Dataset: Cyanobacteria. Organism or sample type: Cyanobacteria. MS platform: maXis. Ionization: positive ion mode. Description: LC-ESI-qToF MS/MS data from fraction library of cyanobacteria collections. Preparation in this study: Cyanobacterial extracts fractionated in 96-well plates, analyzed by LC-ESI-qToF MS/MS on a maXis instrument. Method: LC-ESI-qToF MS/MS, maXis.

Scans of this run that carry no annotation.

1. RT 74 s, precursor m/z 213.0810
(95.0920,4%)
(97.9914,10%)
(106.9974,9%)
(116.0046,11%)
(116.9706,4%)
(123.1156,4%)
(125.0130,5%)
(125.9803,4%)
(126.0071,7%)
(129.0293,4%)
(135.0504,15%)
(135.9757,4%)
(136.0571,4%)
(136.9999,41%)
(138.0007,4%)
(146.0041,100%)
(147.0010,4%)
(151.1456,5%)
(153.0992,4%)
(154.9810,4%)
(156.0978,4%)
(158.9648,4%)
(162.9535,4%)
(170.9984,6%)
(176.0069,14%)
(178.9415,4%)
(180.1493,5%)
(191.1282,5%)
(193.2080,4%)
(194.9544,4%)
(197.9750,5%)
(200.1113,4%)
(210.9189,4%)
(211.1299,5%)

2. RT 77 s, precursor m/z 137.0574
(87.0892,6%)
(96.0590,6%)
(97.9932,42%)
(99.0067,5%)
(100.0051,6%)
(106.9985,70%)
(107.9952,15%)
(114.9820,5%)
(116.0035,100%)
(116.9641,6%)
(116.9996,7%)
(117.9994,13%)
(123.9918,6%)
(125.0042,6%)
(126.9585,5%)
(133.9764,6%)
(134.0132,7%)
(134.9735,11%)
(135.0518,5%)

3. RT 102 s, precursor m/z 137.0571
(97.9929,28%)
(98.9787,9%)
(100.0108,8%)
(102.9514,6%)
(106.9981,36%)
(116.0037,100%)
(116.9690,7%)
(116.9983,7%)
(120.0092,7%)
(123.9982,7%)
(125.0067,30%)
(129.0112,8%)
(133.0289,7%)
(133.9738,10%)
(134.9728,4%)

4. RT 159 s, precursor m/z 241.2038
(67.9965,7%)
(95.0825,7%)
(107.0004,6%)
(107.0435,7%)
(127.0369,7%)
(138.0139,10%)
(140.8688,6%)
(143.0285,8%)
(145.0057,8%)
(149.1345,7%)
(161.0367,11%)
(162.9732,100%)
(168.0504,7%)
(170.9675,10%)
(171.0325,6%)
(171.1106,6%)
(174.9872,8%)
(177.1285,8%)
(179.1069,7%)
(180.9831,54%)
(182.9773,13%)
(185.0459,6%)
(191.0213,8%)
(194.9996,7%)
(195.1121,8%)
(198.0146,7%)
(207.1334,6%)
(214.0665,7%)
(217.0141,9%)
(219.9258,9%)
(220.0025,7%)
(221.2172,6%)
(223.0975,7%)
(223.1392,6%)
(239.0910,7%)
(239.1301,7%)

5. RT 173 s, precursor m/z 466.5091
(107.8797,11%)
(119.1268,10%)
(147.9156,9%)
(157.1002,16%)
(158.0783,10%)
(161.1337,15%)
(199.1445,14%)
(201.1221,12%)
(201.1672,11%)
(209.1270,14%)
(211.0623,9%)
(211.1470,14%)
(223.1317,9%)
(241.1021,48%)
(242.1058,11%)
(255.1593,9%)
(287.1953,10%)
(297.2430,10%)
(318.1939,9%)
(319.1849,11%)
(319.2410,9%)
(337.2535,12%)
(338.2566,12%)
(383.2127,9%)
(387.1826,9%)
(391.2002,15%)
(392.1493,9%)
(412.2842,100%)
(412.3602,9%)
(413.2847,51%)
(430.2950,57%)
(431.2961,43%)
(432.3023,9%)
(448.3109,35%)
(449.2425,14%)
(449.2993,14%)

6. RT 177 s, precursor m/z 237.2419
(90.0733,51%)
(99.0451,56%)
(116.0588,70%)
(117.0297,57%)
(117.0663,73%)
(119.0467,76%)
(133.0831,77%)
(134.0052,89%)
(135.0789,53%)
(141.0673,66%)
(153.0245,51%)
(158.1548,54%)
(165.1318,67%)
(168.1680,56%)
(172.0427,68%)
(181.0913,67%)
(183.0688,57%)
(187.0887,56%)
(189.0299,62%)
(189.0508,67%)
(190.0891,73%)
(191.1661,70%)
(192.0613,51%)
(192.0861,61%)
(202.0945,57%)
(204.0937,85%)
(204.1591,58%)
(206.1042,52%)
(208.1302,51%)
(215.0568,53%)
(219.0051,65%)
(221.1482,65%)
(222.1198,54%)
(226.1055,58%)
(232.7512,56%)
(235.1313,100%)

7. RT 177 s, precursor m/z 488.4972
(140.1412,28%)
(147.1233,31%)
(167.0680,30%)
(190.0562,33%)
(194.0880,30%)
(194.8705,31%)
(213.0739,31%)
(220.9500,30%)
(221.1186,36%)
(237.0360,28%)
(241.1018,100%)
(241.9413,31%)
(249.1085,32%)
(252.1460,29%)
(257.1174,49%)
(267.1177,35%)
(268.0519,38%)
(269.1444,32%)
(273.1286,38%)
(282.0497,40%)
(296.9934,40%)
(301.0985,36%)
(312.1786,31%)
(325.1179,38%)
(329.1632,38%)
(331.9851,30%)
(358.0526,41%)
(360.6780,36%)
(363.1537,33%)
(378.4528,40%)
(405.9909,36%)
(408.1950,32%)
(411.1916,36%)
(413.1266,30%)
(421.2592,32%)
(466.1222,30%)

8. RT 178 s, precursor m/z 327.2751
(73.0666,13%)
(106.1345,12%)
(123.0861,12%)
(127.0359,12%)
(143.0732,12%)
(145.0981,11%)
(147.0828,12%)
(151.0728,11%)
(171.0419,12%)
(173.0569,12%)
(177.0891,15%)
(184.1771,12%)
(187.1106,13%)
(201.1565,12%)
(207.1353,11%)
(213.0715,66%)
(217.0952,13%)
(219.7891,11%)
(223.0929,100%)
(227.0901,21%)
(227.1480,12%)
(247.1339,15%)
(249.1086,14%)
(253.1677,12%)
(271.1677,19%)
(281.1783,12%)
(283.1102,14%)
(284.1423,12%)
(289.1799,15%)
(291.1868,23%)
(295.1437,13%)
(310.1218,12%)
(325.1230,17%)
(325.1600,15%)
(325.2035,17%)
(325.7605,12%)

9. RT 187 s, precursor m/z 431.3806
(143.0748,65%)
(147.1157,49%)
(168.0517,48%)
(180.9933,45%)
(184.1174,45%)
(185.1340,55%)
(197.1295,50%)
(205.0781,47%)
(211.1532,54%)
(215.1816,47%)
(232.1017,63%)
(243.1589,45%)
(252.8381,62%)
(269.1499,46%)
(273.1479,48%)
(283.1599,47%)
(294.9322,47%)
(301.2120,46%)
(303.2253,47%)
(307.1359,70%)
(319.1852,51%)
(341.1619,50%)
(353.1685,83%)
(354.1948,63%)
(355.1888,100%)
(357.2010,48%)
(369.1623,100%)
(371.1875,97%)
(373.2028,66%)
(392.1771,59%)
(393.1235,46%)
(393.8814,48%)
(401.1873,86%)
(415.2099,77%)
(415.2437,52%)
(429.1950,80%)

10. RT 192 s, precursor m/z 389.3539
(109.0966,46%)
(122.0705,46%)
(123.0420,48%)
(152.0734,55%)
(155.0769,55%)
(163.0391,48%)
(173.1275,78%)
(227.1180,55%)
(233.0488,46%)
(234.1162,48%)
(235.0763,50%)
(235.1312,48%)
(253.1233,53%)
(255.1821,51%)
(256.1288,51%)
(271.1248,46%)
(273.1074,59%)
(275.0888,60%)
(297.1854,53%)
(298.1879,46%)
(299.1405,47%)
(299.2009,58%)
(305.1831,46%)
(313.1790,50%)
(317.1661,53%)
(329.0116,48%)
(331.1409,64%)
(341.1404,51%)
(349.1609,65%)
(359.1491,47%)
(360.2029,64%)
(373.1758,48%)
(375.2114,48%)
(387.1754,68%)
(387.2135,100%)
(387.2871,51%)

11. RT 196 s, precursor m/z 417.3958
(109.0986,21%)
(111.0763,20%)
(118.0696,22%)
(119.8448,19%)
(123.0795,32%)
(137.0956,20%)
(159.1147,22%)
(173.1304,19%)
(193.1244,20%)
(204.1050,24%)
(208.0584,24%)
(210.1301,19%)
(215.1615,20%)
(227.1373,20%)
(251.2211,19%)
(264.0985,21%)
(285.1135,21%)
(289.1078,21%)
(299.1979,25%)
(302.2355,20%)
(307.1956,20%)
(314.7821,21%)
(323.0938,20%)
(328.6976,21%)
(341.1717,33%)
(355.1876,22%)
(357.2064,69%)
(358.2124,28%)
(359.3112,22%)
(371.2124,33%)
(377.1687,24%)
(389.1965,26%)
(398.1744,20%)
(400.1184,34%)
(403.1597,20%)
(415.2052,100%)

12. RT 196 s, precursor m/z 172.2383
(47.9248,33%)
(116.1060,53%)
(120.0061,33%)
(121.9562,33%)
(125.9839,28%)
(129.0714,34%)
(130.1560,100%)
(131.0844,37%)
(132.0064,30%)
(148.0201,24%)
(153.1255,39%)
(155.1017,33%)
(156.0896,26%)
(157.0033,36%)
(165.1215,26%)

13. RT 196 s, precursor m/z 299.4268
(93.0665,18%)
(96.0871,21%)
(100.1107,32%)
(109.0986,20%)
(123.0442,26%)
(125.0921,20%)
(131.0821,18%)
(142.0781,24%)
(142.1574,100%)
(143.1607,18%)
(143.1845,25%)
(155.0893,17%)
(159.1149,21%)
(162.9751,22%)
(169.1012,20%)
(179.9644,23%)
(185.1288,18%)
(205.0756,24%)
(205.1269,19%)
(207.0694,21%)
(212.0352,19%)
(213.1668,23%)
(214.0654,19%)
(214.1382,19%)
(215.1479,21%)
(221.1067,17%)
(223.9355,19%)
(229.9908,18%)
(233.1187,19%)
(236.0108,19%)
(239.1791,18%)
(241.1342,24%)
(245.1460,17%)
(254.1247,19%)
(257.1227,30%)
(265.1894,25%)

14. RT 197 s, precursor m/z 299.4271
(70.9609,6%)
(90.9023,7%)
(100.1093,10%)
(105.0650,8%)
(109.0979,9%)
(139.0738,6%)
(141.0164,6%)
(142.1577,100%)
(142.9679,6%)
(143.0835,6%)
(143.1609,13%)
(159.1130,9%)
(161.1315,6%)
(162.9703,8%)
(163.0670,6%)
(169.1019,6%)
(171.1140,10%)
(196.1057,6%)
(201.0717,6%)
(215.1434,8%)
(222.0960,6%)
(226.0845,9%)
(238.1493,6%)
(240.9864,9%)
(244.1381,8%)
(245.0837,7%)
(248.1585,6%)
(249.0778,6%)
(250.1026,6%)
(255.2095,9%)
(257.2533,7%)
(260.0910,6%)
(269.2390,6%)
(281.1864,9%)
(297.1426,9%)
(297.1842,11%)

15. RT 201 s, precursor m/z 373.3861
(109.1006,49%)
(111.0484,50%)
(128.8498,53%)
(129.0667,52%)
(133.0990,44%)
(137.0605,46%)
(155.0742,48%)
(157.0928,48%)
(173.0784,47%)
(187.1075,44%)
(189.1272,48%)
(192.0721,55%)
(215.0854,47%)
(227.1471,56%)
(232.0987,43%)
(245.1440,57%)
(255.3217,44%)
(269.0233,66%)
(270.1635,49%)
(277.1782,70%)
(286.1479,48%)
(287.1990,51%)
(289.1751,46%)
(292.9399,57%)
(303.1734,51%)
(309.1651,50%)
(315.2020,89%)
(316.1636,54%)
(325.1928,45%)
(331.1260,47%)
(333.1023,45%)
(342.1808,54%)
(343.1915,50%)
(350.8929,46%)
(357.1927,50%)
(371.1780,100%)

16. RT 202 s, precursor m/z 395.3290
(99.0271,22%)
(107.0504,22%)
(129.0710,22%)
(166.1968,22%)
(168.9917,20%)
(169.0989,29%)
(179.8385,22%)
(193.0548,24%)
(195.0950,34%)
(199.1487,23%)
(212.0898,23%)
(213.1634,31%)
(225.1544,20%)
(233.1515,20%)
(239.1447,27%)
(252.0759,20%)
(253.1987,21%)
(255.1624,21%)
(257.1544,27%)
(274.7714,20%)
(276.1386,22%)
(282.1526,22%)
(283.1937,20%)
(290.1637,26%)
(292.2043,23%)
(293.2495,23%)
(299.1992,25%)
(315.1980,25%)
(317.2057,34%)
(335.2007,21%)
(347.2936,22%)
(351.0975,35%)
(357.1996,20%)
(366.7107,24%)
(393.1773,49%)
(393.2210,100%)

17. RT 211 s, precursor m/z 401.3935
(119.0815,3%)
(135.0808,4%)
(163.1053,3%)
(165.0884,3%)
(181.8942,3%)
(185.0991,3%)
(191.0726,3%)
(201.1452,4%)
(231.1452,3%)
(235.0947,3%)
(248.0992,3%)
(262.9164,3%)
(266.1209,3%)
(273.1649,3%)
(279.0901,5%)
(283.2091,3%)
(289.1452,4%)
(291.1857,4%)
(304.1934,3%)
(318.0812,3%)
(323.1039,3%)
(331.8149,3%)
(341.1405,3%)
(341.2086,100%)
(342.2126,15%)
(342.9024,3%)
(343.2141,6%)
(347.3948,3%)
(357.2035,4%)
(358.1657,3%)
(373.1645,3%)
(383.1995,3%)
(387.7025,3%)
(397.2031,3%)
(399.1702,4%)
(399.2093,18%)

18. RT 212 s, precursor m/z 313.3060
(125.1032,10%)
(136.0515,11%)
(149.0921,22%)
(151.1546,11%)
(155.1141,13%)
(157.1055,16%)
(157.1329,11%)
(161.0937,22%)
(181.0980,17%)
(189.0097,11%)
(190.9735,11%)
(193.1061,11%)
(206.1141,11%)
(212.9925,10%)
(225.1610,12%)
(235.0074,13%)
(237.1161,13%)
(239.1761,11%)
(240.1834,10%)
(241.1249,11%)
(241.1737,10%)
(245.0339,12%)
(247.1659,12%)
(256.0888,11%)
(257.1808,15%)
(265.1772,10%)
(267.1470,11%)
(275.1317,11%)
(275.2038,11%)
(281.1076,11%)
(293.1412,11%)
(293.2108,15%)
(311.1047,10%)
(311.1313,12%)
(311.1622,11%)
(311.2204,100%)

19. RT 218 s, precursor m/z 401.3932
(100.0456,7%)
(121.1005,6%)
(123.0727,5%)
(141.0352,6%)
(155.0891,5%)
(159.0818,7%)
(200.0879,6%)
(207.0948,6%)
(224.0900,6%)
(227.1356,6%)
(229.8849,6%)
(235.0515,7%)
(263.0934,7%)
(283.0762,6%)
(283.2134,6%)
(299.1607,6%)
(301.2223,7%)
(319.2030,7%)
(325.1587,8%)
(331.3903,7%)
(333.1992,7%)
(335.2119,6%)
(339.1873,21%)
(340.0235,5%)
(341.2061,83%)
(341.9636,6%)
(342.2111,24%)
(351.2097,6%)
(354.1768,8%)
(359.0316,6%)
(363.3541,7%)
(365.2303,7%)
(370.1753,7%)
(371.1494,8%)
(384.1250,6%)
(399.2141,100%)

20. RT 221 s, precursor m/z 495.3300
(134.9972,13%)
(140.9169,12%)
(155.0889,13%)
(175.9557,15%)
(195.1062,14%)
(233.1515,15%)
(238.1027,13%)
(279.1392,15%)
(279.9842,13%)
(287.0604,12%)
(291.0999,13%)
(319.1564,12%)
(321.1788,13%)
(331.1292,16%)
(337.1818,12%)
(343.1565,13%)
(358.1119,17%)
(370.8797,13%)
(376.1984,13%)
(382.2355,13%)
(385.1002,13%)
(391.1805,12%)
(391.8734,12%)
(395.2090,12%)
(416.2110,25%)
(417.2223,100%)
(418.1762,11%)
(418.2238,11%)
(419.2356,14%)
(432.2538,16%)
(450.2303,12%)
(457.2195,14%)
(479.8127,13%)
(480.7765,14%)
(481.1779,13%)
(493.2911,13%)

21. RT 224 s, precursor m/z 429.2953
(135.1173,28%)
(137.0160,33%)
(140.0536,31%)
(149.0218,82%)
(150.0236,62%)
(169.0873,41%)
(173.0888,33%)
(191.1461,28%)
(192.1571,34%)
(193.0486,81%)
(194.0457,31%)
(195.1060,30%)
(225.0519,28%)
(226.9509,40%)
(239.0799,28%)
(269.0423,33%)
(276.9557,33%)
(291.1608,39%)
(299.0431,28%)
(303.1450,28%)
(310.0646,30%)
(318.1367,35%)
(319.2237,32%)
(331.1760,28%)
(335.7470,28%)
(339.9348,31%)
(341.0651,36%)
(347.6568,43%)
(355.1868,38%)
(357.2422,30%)
(359.0764,31%)
(373.2076,62%)
(385.0892,100%)
(404.2490,36%)
(414.2098,38%)
(427.0071,31%)

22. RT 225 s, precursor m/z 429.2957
(109.1011,11%)
(121.0299,9%)
(143.0860,9%)
(149.0184,32%)
(149.0596,10%)
(171.1180,10%)
(173.0924,9%)
(175.0562,10%)
(193.0498,36%)
(196.0739,10%)
(206.0701,9%)
(237.0706,20%)
(245.0200,9%)
(269.0499,14%)
(275.1103,10%)
(281.1031,13%)
(292.9283,14%)
(308.2375,11%)
(317.2245,9%)
(329.9740,10%)
(333.1588,11%)
(341.0244,9%)
(341.0615,25%)
(342.0654,17%)
(343.0763,9%)
(353.1649,10%)
(355.1908,12%)
(358.2010,16%)
(361.1937,19%)
(373.1954,18%)
(385.0919,100%)
(386.0949,18%)
(390.1055,11%)
(402.6955,11%)
(403.1148,10%)
(427.2123,10%)

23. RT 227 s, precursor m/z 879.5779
(104.9866,6%)
(156.9445,6%)
(197.0134,5%)
(274.2882,5%)
(278.8217,5%)
(278.8648,6%)
(294.1718,5%)
(355.1823,6%)
(379.2279,6%)
(381.0513,7%)
(382.1047,6%)
(387.0918,7%)
(393.2035,7%)
(410.1959,5%)
(422.1380,5%)
(437.1982,9%)
(448.1104,7%)
(448.2367,5%)
(450.2316,5%)
(451.0995,100%)
(452.1019,25%)
(453.1111,6%)
(453.1667,15%)
(454.1074,11%)
(454.1761,6%)
(455.1723,8%)
(456.3490,5%)
(468.2254,5%)
(473.2853,5%)
(515.0685,5%)
(546.2487,6%)
(548.9773,5%)
(677.4877,5%)
(746.9966,7%)
(760.1224,5%)

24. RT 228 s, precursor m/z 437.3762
(124.9174,23%)
(135.1142,34%)
(137.0950,40%)
(163.1113,29%)
(165.1286,32%)
(183.1128,20%)
(184.9781,22%)
(188.9149,21%)
(211.1487,21%)
(223.1776,21%)
(247.0603,22%)
(257.1537,25%)
(271.1978,30%)
(289.2187,22%)
(299.2034,46%)
(307.0706,21%)
(309.0928,24%)
(309.9120,27%)
(317.2129,30%)
(335.2203,53%)
(336.2273,26%)
(348.0889,21%)
(357.2010,100%)
(358.2049,22%)
(367.1541,25%)
(377.2279,45%)
(378.2384,23%)
(379.1868,26%)
(381.2008,31%)
(389.2124,26%)
(394.1547,26%)
(397.1878,30%)
(398.1309,26%)
(424.1639,23%)
(435.2262,52%)
(435.2704,28%)

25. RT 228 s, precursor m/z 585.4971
(120.9572,24%)
(156.0955,25%)
(167.0844,25%)
(195.0582,71%)
(214.9231,33%)
(223.0973,45%)
(241.1041,24%)
(256.9724,24%)
(280.9853,26%)
(281.0955,64%)
(282.0838,25%)
(285.0963,30%)
(289.0678,27%)
(298.1198,28%)
(299.1089,22%)
(300.1054,39%)
(305.1454,24%)
(309.1338,43%)
(311.0796,23%)
(316.0690,23%)
(322.1293,23%)
(366.2205,24%)
(367.1463,23%)
(375.2546,26%)
(385.1374,100%)
(393.1558,23%)
(395.1583,67%)
(406.1714,33%)
(437.1933,33%)
(481.2196,52%)
(499.0457,30%)
(542.4645,27%)
(542.8215,24%)
(578.0623,25%)
(583.2119,32%)
(583.2858,30%)

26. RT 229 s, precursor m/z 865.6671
(134.1698,7%)
(140.0244,7%)
(196.0398,8%)
(197.9809,10%)
(201.1178,6%)
(221.1076,8%)
(227.0888,7%)
(255.7935,10%)
(256.0736,7%)
(276.0507,6%)
(297.1483,7%)
(305.1524,8%)
(337.7094,8%)
(363.2071,9%)
(377.2346,8%)
(402.1790,10%)
(407.2308,7%)
(427.1608,7%)
(427.2184,7%)
(431.2419,7%)
(437.1900,100%)
(438.1932,49%)
(439.1979,9%)
(451.1142,7%)
(452.1079,7%)
(452.2729,7%)
(453.1688,52%)
(454.1664,21%)
(455.1678,11%)
(471.2655,8%)
(481.2793,7%)
(599.3432,8%)
(800.3147,7%)
(820.8507,7%)
(825.4178,7%)
(836.7701,9%)

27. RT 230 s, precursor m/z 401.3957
(93.0657,21%)
(101.0005,19%)
(109.1040,21%)
(133.1049,34%)
(182.0859,19%)
(199.1138,19%)
(211.0466,20%)
(213.0953,21%)
(217.0963,20%)
(218.0884,20%)
(221.0989,19%)
(231.0312,21%)
(231.0705,26%)
(238.0828,23%)
(244.1635,21%)
(245.0443,19%)
(253.0610,21%)
(273.1197,21%)
(299.1964,23%)
(302.1603,20%)
(309.1352,20%)
(321.1483,23%)
(325.1187,20%)
(325.1510,40%)
(339.1888,31%)
(340.1996,43%)
(341.2023,30%)
(343.2185,25%)
(345.2402,23%)
(347.2767,27%)
(359.2629,20%)
(361.2183,22%)
(380.1276,25%)
(393.1444,24%)
(399.1648,23%)
(399.2113,100%)

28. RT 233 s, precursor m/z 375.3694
(81.9672,45%)
(169.1612,48%)
(185.0917,46%)
(185.1400,46%)
(191.1009,47%)
(227.1412,44%)
(229.1624,52%)
(238.7522,47%)
(248.7363,43%)
(260.0724,40%)
(263.1266,41%)
(266.1650,67%)
(273.1545,58%)
(281.1835,100%)
(282.1873,42%)
(295.1821,60%)
(297.6834,42%)
(299.1999,67%)
(300.2122,48%)
(304.9367,40%)
(315.1931,71%)
(316.2032,60%)
(317.2076,48%)
(319.1753,43%)
(320.1466,45%)
(331.1615,43%)
(333.1683,67%)
(335.1508,40%)
(339.1881,42%)
(343.2239,48%)
(356.0449,41%)
(357.2060,50%)
(358.2334,56%)
(369.6631,44%)
(373.1502,56%)
(373.1957,98%)

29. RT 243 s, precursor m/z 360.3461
(92.0921,42%)
(93.0340,43%)
(107.0837,51%)
(121.0634,47%)
(135.1167,49%)
(167.0083,38%)
(173.1251,43%)
(175.1493,44%)
(179.1398,53%)
(188.0508,37%)
(196.1149,100%)
(209.1610,39%)
(215.0816,37%)
(216.0077,40%)
(217.0794,38%)
(241.1982,43%)
(250.0854,40%)
(253.1914,99%)
(260.0726,77%)
(261.1174,39%)
(261.1463,40%)
(269.0806,37%)
(270.0738,40%)
(300.1980,40%)
(301.2180,50%)
(305.8939,38%)
(312.9783,39%)
(315.1689,51%)
(316.1359,81%)
(326.2178,40%)
(338.9874,49%)
(342.1638,40%)
(342.1969,37%)
(346.2357,37%)
(358.1788,52%)
(358.2624,37%)

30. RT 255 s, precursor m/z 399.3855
(109.0960,4%)
(119.0835,4%)
(123.1116,4%)
(173.1352,3%)
(197.1315,3%)
(207.1255,4%)
(212.1471,3%)
(214.1574,3%)
(222.1837,3%)
(225.1208,4%)
(229.1311,3%)
(230.1292,4%)
(231.1708,3%)
(241.1519,6%)
(247.0798,3%)
(251.1721,4%)
(254.0310,4%)
(254.0553,3%)
(286.2504,4%)
(317.2075,4%)
(321.1804,7%)
(322.9446,4%)
(339.1916,100%)
(340.1956,20%)
(341.2008,4%)
(352.1886,3%)
(357.1661,5%)
(357.2038,11%)
(358.1998,4%)
(366.2360,3%)
(367.2723,3%)
(381.1974,13%)
(381.2383,6%)
(382.2032,5%)
(383.2490,8%)
(397.2273,4%)

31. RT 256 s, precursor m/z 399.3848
(119.0834,3%)
(135.0804,3%)
(137.0961,4%)
(157.1048,4%)
(170.1017,4%)
(183.1113,3%)
(189.1728,3%)
(221.0668,4%)
(238.1046,4%)
(241.1571,8%)
(248.8091,4%)
(261.0977,4%)
(271.1044,4%)
(275.2120,4%)
(288.9227,4%)
(299.1962,11%)
(301.9078,3%)
(311.1570,6%)
(314.2711,4%)
(321.1802,14%)
(322.1881,6%)
(323.1530,4%)
(324.8602,4%)
(333.1977,4%)
(339.1922,100%)
(340.1965,26%)
(341.2019,10%)
(342.1981,3%)
(355.2233,4%)
(357.2015,24%)
(358.1914,4%)
(370.6893,5%)
(381.2006,25%)
(383.2041,5%)
(383.2665,4%)
(397.2079,5%)

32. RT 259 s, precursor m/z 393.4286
(127.0580,22%)
(148.0826,24%)
(175.0275,24%)
(177.1319,37%)
(189.1675,22%)
(195.1390,26%)
(197.0309,29%)
(203.1527,27%)
(213.0726,25%)
(223.1368,26%)
(229.2085,24%)
(235.1663,23%)
(243.0863,24%)
(243.9060,35%)
(257.1039,30%)
(265.1648,29%)
(274.1931,26%)
(275.0966,23%)
(282.1846,24%)
(289.2097,29%)
(309.1668,22%)
(311.1537,24%)
(314.1232,25%)
(322.1190,22%)
(322.1674,30%)
(322.8981,24%)
(333.2052,29%)
(335.9167,27%)
(339.1893,100%)
(346.0355,27%)
(347.4212,32%)
(348.1601,22%)
(357.2056,35%)
(389.2257,36%)
(391.2017,23%)
(391.2406,32%)

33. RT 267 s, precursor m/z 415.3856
(116.0804,4%)
(130.1635,4%)
(156.0845,4%)
(158.0696,4%)
(171.1770,4%)
(183.8636,4%)
(220.1101,5%)
(222.8374,4%)
(287.1643,4%)
(297.1422,10%)
(298.1521,4%)
(303.1688,4%)
(321.1811,31%)
(322.1858,10%)
(323.1607,54%)
(324.1635,16%)
(326.1740,5%)
(335.1750,6%)
(337.1733,13%)
(337.2733,4%)
(338.1829,8%)
(339.1912,9%)
(348.1830,4%)
(353.2083,15%)
(355.1864,22%)
(356.1934,6%)
(369.0222,4%)
(373.1940,4%)
(381.2029,100%)
(382.2045,27%)
(383.1799,28%)
(384.1843,8%)
(397.2005,11%)
(398.2020,8%)
(413.2268,7%)
(413.2570,10%)

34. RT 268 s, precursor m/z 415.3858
(119.0842,4%)
(158.0619,4%)
(161.0933,4%)
(173.0956,4%)
(187.0689,6%)
(269.1069,5%)
(294.1862,4%)
(297.1438,16%)
(316.6716,4%)
(321.1817,23%)
(322.1459,4%)
(322.1811,9%)
(323.1595,64%)
(324.1621,13%)
(325.1682,5%)
(337.1741,24%)
(338.1786,7%)
(339.1970,4%)
(349.2043,4%)
(352.2264,4%)
(353.2000,5%)
(355.1021,4%)
(355.1864,30%)
(356.1898,15%)
(363.1813,6%)
(380.1551,4%)
(381.2023,100%)
(381.9346,5%)
(382.2040,28%)
(383.1793,17%)
(384.1824,10%)
(397.1943,8%)
(398.1982,5%)
(413.0648,5%)
(413.2109,8%)
(413.2621,4%)

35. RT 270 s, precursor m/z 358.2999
(54.0741,13%)
(60.9787,17%)
(122.0739,22%)
(123.0714,14%)
(129.0486,14%)
(133.0964,28%)
(137.0558,24%)
(142.0744,15%)
(146.0665,45%)
(151.0759,14%)
(153.1300,14%)
(156.1363,15%)
(170.0538,15%)
(185.1324,24%)
(186.0297,92%)
(187.1423,19%)
(191.1294,14%)
(196.1167,24%)
(199.1122,19%)
(203.1698,14%)
(225.0761,16%)
(225.1248,16%)
(233.0869,17%)
(239.0238,15%)
(244.0784,46%)
(253.1899,24%)
(260.0737,18%)
(279.0747,17%)
(279.1844,16%)
(285.1104,13%)
(288.9126,38%)
(299.1985,100%)
(300.2005,38%)
(316.6570,14%)
(340.1679,15%)
(356.3046,14%)

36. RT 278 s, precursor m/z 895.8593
(147.1068,4%)
(154.0976,3%)
(159.1075,4%)
(161.0940,4%)
(177.0886,4%)
(199.0623,3%)
(201.0832,4%)
(202.7882,5%)
(245.1096,4%)
(262.1036,3%)
(299.2053,4%)
(303.1205,3%)
(321.1734,3%)
(339.1855,8%)
(359.2234,3%)
(360.8016,4%)
(371.2216,4%)
(399.2120,18%)
(400.2181,5%)
(401.8463,4%)
(404.2392,4%)
(429.2220,3%)
(436.2588,4%)
(438.1186,4%)
(443.2336,5%)
(446.2485,5%)
(447.2621,4%)
(449.8032,4%)
(459.2343,100%)
(459.3487,5%)
(460.2348,29%)
(461.2429,6%)
(462.2458,4%)
(644.7884,4%)
(759.0167,3%)
(802.0013,3%)

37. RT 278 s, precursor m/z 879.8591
(111.0827,8%)
(129.0267,8%)
(135.0142,7%)
(149.0949,9%)
(158.9670,7%)
(181.1170,8%)
(201.1311,8%)
(211.1380,9%)
(220.8435,10%)
(241.1927,8%)
(245.1072,13%)
(283.2027,7%)
(299.1949,7%)
(305.1616,9%)
(319.0037,7%)
(323.1929,36%)
(339.1823,8%)
(383.2180,39%)
(384.2224,12%)
(399.2120,30%)
(412.2277,7%)
(420.1719,7%)
(443.2399,95%)
(444.2411,19%)
(445.2504,63%)
(446.2618,11%)
(447.2596,8%)
(455.2594,8%)
(459.2339,100%)
(460.2380,19%)
(461.1929,8%)
(473.8288,7%)
(576.0668,7%)
(591.1268,7%)
(711.4139,9%)
(830.7800,7%)

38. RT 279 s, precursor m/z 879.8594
(119.0865,7%)
(131.0941,7%)
(133.1021,8%)
(143.0756,7%)
(160.1208,8%)
(177.0797,8%)
(177.1384,8%)
(185.0941,7%)
(189.1688,7%)
(210.1419,8%)
(213.1234,7%)
(231.1724,7%)
(259.1516,7%)
(283.1969,14%)
(301.9516,7%)
(323.1973,40%)
(324.1964,14%)
(339.1945,10%)
(360.8057,8%)
(383.2155,60%)
(384.2216,17%)
(399.2073,26%)
(415.2345,7%)
(437.4279,7%)
(443.2383,100%)
(444.2437,40%)
(445.2475,62%)
(445.3120,7%)
(446.2524,10%)
(447.2668,7%)
(459.2314,100%)
(459.3192,9%)
(460.2352,11%)
(461.2537,15%)
(733.0448,8%)
(772.4138,7%)

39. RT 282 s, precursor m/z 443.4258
(108.0858,3%)
(109.0956,3%)
(125.0977,3%)
(133.1029,3%)
(147.1116,5%)
(156.1404,3%)
(157.0961,3%)
(159.1132,3%)
(171.1149,3%)
(172.1221,3%)
(174.1328,3%)
(176.1183,3%)
(187.1103,3%)
(199.1447,3%)
(212.9790,3%)
(217.1614,3%)
(233.0467,3%)
(233.9315,3%)
(241.1949,5%)
(281.9537,3%)
(283.2025,11%)
(301.2078,8%)
(323.1998,44%)
(324.1991,12%)
(341.2052,4%)
(344.1466,3%)
(360.6786,3%)
(383.1789,3%)
(383.2186,100%)
(384.2192,36%)
(385.2277,8%)
(386.2355,3%)
(387.3973,3%)
(401.2342,3%)
(404.1531,3%)
(420.8308,3%)

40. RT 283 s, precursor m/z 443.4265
(79.0499,4%)
(109.0975,4%)
(142.0798,4%)
(163.1125,4%)
(171.1129,4%)
(175.1106,7%)
(199.1078,4%)
(207.0214,4%)
(211.1878,4%)
(213.1587,4%)
(214.2612,4%)
(228.1874,3%)
(230.1604,4%)
(233.9037,4%)
(241.1957,5%)
(243.1722,3%)
(245.0967,4%)
(283.1993,4%)
(284.2063,7%)
(301.2143,12%)
(309.8942,4%)
(323.1985,42%)
(323.2401,7%)
(324.1984,9%)
(331.2062,4%)
(332.0976,4%)
(342.3359,5%)
(355.7519,3%)
(377.1995,4%)
(383.2168,100%)
(384.2209,21%)
(385.2245,6%)
(388.1881,4%)
(410.7515,4%)
(423.0248,3%)
(441.0360,4%)
